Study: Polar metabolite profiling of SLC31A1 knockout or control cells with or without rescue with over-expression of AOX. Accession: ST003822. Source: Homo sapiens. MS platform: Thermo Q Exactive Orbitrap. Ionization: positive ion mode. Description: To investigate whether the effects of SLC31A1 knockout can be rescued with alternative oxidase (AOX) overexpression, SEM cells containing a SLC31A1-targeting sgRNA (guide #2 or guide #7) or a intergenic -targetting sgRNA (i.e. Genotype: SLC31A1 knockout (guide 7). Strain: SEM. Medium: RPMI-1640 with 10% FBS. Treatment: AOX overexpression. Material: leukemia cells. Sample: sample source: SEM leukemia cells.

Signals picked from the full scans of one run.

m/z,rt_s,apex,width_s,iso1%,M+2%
161.129,771,2.2e5,25,-,-
230.113,771,1.4e5,139,13,-
542.086,771,5.3e4,15,-,-
519.097,771,3.2e4,74,-,-
538.117,771,2.9e4,59,-,-
473.053,771,2.5e4,60,-,-
144.102,772,8.5e4,25,-,-
561.097,772,4.7e4,28,-,-
313.066,772,3.2e4,31,-,-
593.096,772,3.0e4,31,-,-
557.073,772,2.6e4,46,-,-
556.140,774,9.9e4,28,-,-
552.120,774,4.7e4,26,-,-
555.143,774,3.7e4,12,-,-
172.982,775,8.4e4,22,-,-
525.084,775,3.1e4,25,-,-
455.080,777,3.4e4,19,-,-
451.071,777,2.8e4,56,-,-
362.040,777,2.7e4,31,-,-
219.098,777,2.5e4,87,-,-
339.055,778,1.5e5,32,-,-
356.081,778,1.5e5,17,13,-
377.010,778,4.6e4,29,-,-
533.114,778,4.1e4,39,-,-
373.036,778,3.7e4,39,-,-
255.097,778,2.6e4,36,-,-
386.092,782,3.1e4,20,-,-
988.702,783,5.8e4,11,-,-
391.047,783,4.9e4,17,-,-
988.407,783,3.0e4,14,-,-
575.085,783,2.6e4,28,-,-
234.982,785,8.7e4,25,-,-
491.064,785,3.3e4,51,-,-
988.466,785,2.9e4,23,-,-
309.045,785,2.5e4,11,-,-
102.074,786,7.9e4,49,-,-
678.125,786,3.1e4,17,-,-
573.103,786,2.6e4,23,-,-
167.154,788,3.7e4,362,-,-
111.092,789,1.7e5,607,-,-
